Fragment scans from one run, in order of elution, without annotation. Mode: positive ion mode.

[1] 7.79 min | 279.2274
95.0939 (17) 97.9666 (11) 103.0519 (11) 115.0580 (13) 120.0905 (11) 121.0297 (37) 123.1176 (13) 128.0605 (10) 145.0629 (11) 149.0250 (100) 150.0294 (19) 152.0596 (11) 155.0993 (12) 166.9013 (12) 180.0951 (11) 203.0781 (11) 218.1065 (13) 219.0539 (11)

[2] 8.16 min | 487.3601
143.0851 (10) 149.0087 (8) 158.9654 (9) 165.1292 (9) 184.8938 (10) 226.0672 (10) 251.1321 (9) 277.9748 (10) 342.2594 (9) 343.2162 (8) 345.2003 (11) 357.1424 (8) 359.0683 (10) 371.2497 (9) 383.8913 (13) 390.9849 (9) 469.2743 (9) 487.3606 (100)

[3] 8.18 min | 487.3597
139.0410 (10) 142.9467 (14) 165.0883 (11) 173.1321 (12) 184.0723 (12) 193.0859 (10) 199.9911 (12) 215.2053 (11) 229.2163 (14) 246.0548 (11) 265.1415 (11) 282.8613 (13) 283.1154 (12) 329.0187 (13) 339.2798 (12) 376.8857 (13) 485.1100 (10) 487.3594 (100)

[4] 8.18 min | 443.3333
142.9520 (9) 147.1148 (9) 195.8495 (10) 239.1322 (9) 246.9099 (8) 246.9911 (7) 247.1723 (12) 253.0762 (11) 260.1291 (8) 292.0685 (9) 307.2281 (9) 323.3178 (12) 327.1608 (8) 341.2415 (9) 343.2250 (8) 363.7731 (11) 387.1541 (10) 443.3332 (100)

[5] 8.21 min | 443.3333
81.0705 (8) 124.9374 (8) 139.1066 (7) 142.9481 (9) 159.1257 (9) 164.9230 (8) 165.0601 (7) 165.9321 (8) 184.9235 (10) 187.0760 (10) 263.0160 (7) 284.0694 (8) 284.1867 (7) 291.2605 (8) 301.1851 (9) 343.2122 (8) 359.2566 (9) 443.3327 (100)

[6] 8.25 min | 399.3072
82.9515 (11) 84.0832 (17) 105.0348 (14) 119.0863 (15) 123.0802 (19) 126.0507 (11) 131.0857 (13) 140.9601 (12) 151.1564 (14) 153.0539 (14) 190.1690 (13) 191.1901 (14) 195.1352 (14) 204.0991 (18) 296.2963 (13) 311.2888 (15) 363.3219 (15) 399.3065 (100)

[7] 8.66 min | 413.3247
95.0842 (11) 108.0545 (9) 124.9996 (10) 125.0196 (9) 126.1110 (9) 131.0812 (12) 143.0827 (14) 157.0264 (10) 176.1477 (10) 184.0676 (10) 216.1394 (11) 224.9060 (15) 251.0894 (10) 273.0947 (10) 309.2837 (9) 318.1736 (11) 321.2444 (10) 413.3254 (100)

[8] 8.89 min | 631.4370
107.9724 (16) 109.0761 (14) 124.0524 (14) 140.0695 (14) 152.9777 (13) 164.9406 (15) 173.1268 (14) 197.0837 (13) 207.9968 (13) 248.9348 (14) 283.2571 (13) 284.2636 (14) 305.2382 (16) 332.2969 (13) 335.2583 (23) 360.9275 (15) 430.2794 (14) 631.4387 (100)

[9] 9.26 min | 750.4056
93.0733 (16) 113.1344 (14) 133.9805 (13) 157.1235 (13) 184.0760 (24) 230.1259 (17) 233.9076 (14) 264.8469 (14) 269.2191 (14) 381.3908 (15) 389.3042 (21) 391.3106 (30) 447.3510 (16) 507.2788 (14) 709.3788 (100) 710.3867 (30) 711.3817 (59) 712.3865 (17)

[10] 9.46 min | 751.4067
90.9759 (14) 184.0757 (21) 200.8692 (14) 203.1803 (15) 205.1258 (16) 284.8540 (13) 291.2267 (14) 338.8735 (14) 361.2777 (15) 385.3376 (17) 455.3031 (14) 696.5749 (14) 709.3755 (100) 710.3873 (60) 711.3825 (37) 712.3828 (39) 713.3768 (16) 749.5335 (15)

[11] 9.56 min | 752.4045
87.0434 (24) 95.0919 (18) 107.0942 (20) 125.0951 (16) 145.0988 (16) 184.0765 (23) 190.1141 (14) 251.1822 (15) 255.1198 (14) 417.3419 (15) 573.6353 (16) 581.0096 (15) 658.0577 (14) 709.3822 (100) 710.3821 (47) 711.3770 (37) 712.3816 (40) 713.3726 (16)

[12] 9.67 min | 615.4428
108.8997 (9) 111.0761 (8) 117.0904 (8) 133.0882 (8) 167.0694 (8) 213.0382 (11) 223.1743 (8) 257.1017 (8) 286.1839 (8) 290.7043 (8) 312.3008 (9) 325.1492 (9) 333.1708 (8) 393.1928 (8) 434.3504 (7) 459.9165 (8) 613.3359 (9) 615.4415 (100)

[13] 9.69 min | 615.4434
136.0476 (9) 149.1348 (9) 159.0830 (10) 163.1731 (9) 168.1543 (9) 186.8883 (9) 210.0833 (10) 217.1106 (12) 218.9921 (9) 228.1670 (9) 239.2304 (12) 278.2066 (9) 307.1826 (11) 309.2450 (9) 391.2518 (9) 472.4052 (11) 611.0421 (9) 615.4436 (100)

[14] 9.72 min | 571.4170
83.9575 (14) 117.0925 (14) 143.9827 (15) 144.0782 (16) 146.0918 (15) 195.1184 (15) 249.1888 (17) 254.1490 (19) 304.1312 (15) 330.2453 (15) 416.2199 (14) 463.2901 (15) 477.2477 (15) 485.3853 (15) 529.3802 (15) 569.2998 (17) 569.3815 (23) 571.4166 (100)

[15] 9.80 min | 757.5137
117.0946 (14) 177.1276 (13) 184.0743 (100) 186.1228 (40) 187.1247 (17) 246.1387 (15) 255.1546 (14) 345.2257 (17) 347.3008 (12) 407.3418 (13) 414.9353 (12) 447.8344 (12) 466.2255 (12) 487.3262 (13) 552.5137 (13) 613.5651 (20) 740.5143 (19) 757.5242 (23)

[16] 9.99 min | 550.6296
123.0446 (15) 157.0589 (14) 197.1202 (16) 210.1642 (13) 279.2191 (17) 295.1307 (17) 311.2832 (13) 327.1394 (14) 345.1118 (13) 345.2078 (13) 354.3344 (15) 377.2217 (17) 381.2825 (13) 383.2374 (18) 443.3872 (14) 456.4067 (15) 484.1606 (14) 550.6294 (100)

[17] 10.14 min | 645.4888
118.0971 (15) 123.1177 (19) 136.0477 (15) 178.0602 (15) 205.2225 (18) 239.1198 (17) 240.1414 (19) 267.8413 (15) 273.1768 (15) 295.1423 (17) 303.3069 (15) 319.3376 (15) 321.2230 (15) 331.2253 (15) 615.3099 (17) 632.8788 (16) 643.5844 (19) 645.4858 (100)

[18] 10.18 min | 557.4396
116.0753 (9) 124.0900 (10) 127.0414 (11) 177.0644 (8) 197.9890 (8) 235.1407 (9) 247.0974 (12) 267.1392 (8) 283.2626 (8) 329.1521 (8) 371.1999 (8) 373.3131 (8) 391.3348 (8) 392.2555 (8) 403.3962 (8) 473.4821 (9) 515.3428 (10) 557.4379 (100)

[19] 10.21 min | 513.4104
124.0923 (10) 135.0826 (12) 149.0524 (7) 151.1492 (7) 163.0641 (8) 174.0147 (7) 200.0783 (9) 222.0830 (7) 257.2645 (8) 262.0627 (7) 314.3100 (7) 317.1958 (7) 339.1810 (7) 347.0087 (7) 370.3119 (7) 395.9768 (7) 511.3577 (7) 513.4131 (100)

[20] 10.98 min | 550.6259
106.0825 (17) 184.9747 (14) 188.9893 (13) 191.0691 (14) 199.1204 (16) 223.1237 (12) 250.1562 (12) 296.3608 (18) 311.2932 (12) 321.1017 (12) 360.1535 (13) 390.3950 (13) 418.1566 (14) 476.2971 (13) 534.5656 (14) 547.3457 (13) 548.3771 (12) 550.6274 (100)

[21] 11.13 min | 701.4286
48.9981 (13) 132.9906 (13) 138.0326 (11) 177.0960 (12) 179.0616 (11) 213.0585 (11) 247.8383 (14) 249.1419 (11) 269.1082 (12) 287.9217 (11) 311.1847 (12) 363.2537 (13) 389.3513 (13) 471.1533 (12) 491.2541 (11) 530.3552 (11) 699.6190 (24) 701.4306 (100)

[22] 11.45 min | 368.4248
98.0749 (11) 109.0968 (12) 140.9554 (8) 155.0870 (9) 157.0712 (11) 159.1156 (9) 183.2028 (11) 193.1133 (15) 200.2075 (11) 207.0604 (10) 213.1153 (11) 265.1478 (9) 311.1776 (10) 324.3275 (19) 326.2982 (8) 327.2207 (8) 366.3326 (10) 368.4217 (100)

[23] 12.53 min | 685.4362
87.0472 (20) 117.0884 (14) 120.9876 (15) 141.1609 (16) 164.9555 (16) 165.1088 (18) 222.1423 (15) 308.9344 (18) 350.9524 (22) 370.0214 (15) 410.9652 (18) 602.4058 (16) 635.9986 (15) 637.5536 (20) 682.3159 (18) 683.3621 (15) 683.5938 (15) 685.4330 (100)

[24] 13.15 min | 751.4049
61.0841 (10) 195.1072 (12) 206.8915 (10) 216.9201 (13) 217.9257 (11) 218.9196 (17) 220.1319 (13) 226.9491 (14) 227.9578 (10) 296.9839 (11) 359.0979 (11) 410.8582 (11) 677.6702 (11) 709.3771 (100) 710.3869 (35) 711.3809 (68) 712.3748 (19) 713.3662 (14)

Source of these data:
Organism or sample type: Mus musculus
MS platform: maXis
Study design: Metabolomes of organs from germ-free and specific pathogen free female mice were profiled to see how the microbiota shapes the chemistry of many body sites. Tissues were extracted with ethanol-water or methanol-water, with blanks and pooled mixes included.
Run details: sex: female; health: healthy; genotype: germ free; extract: ethanol-water (9:1); method: extraction ethanol-water (9:1); C18 positive ESI
Project: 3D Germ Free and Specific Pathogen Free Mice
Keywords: mouse
Repository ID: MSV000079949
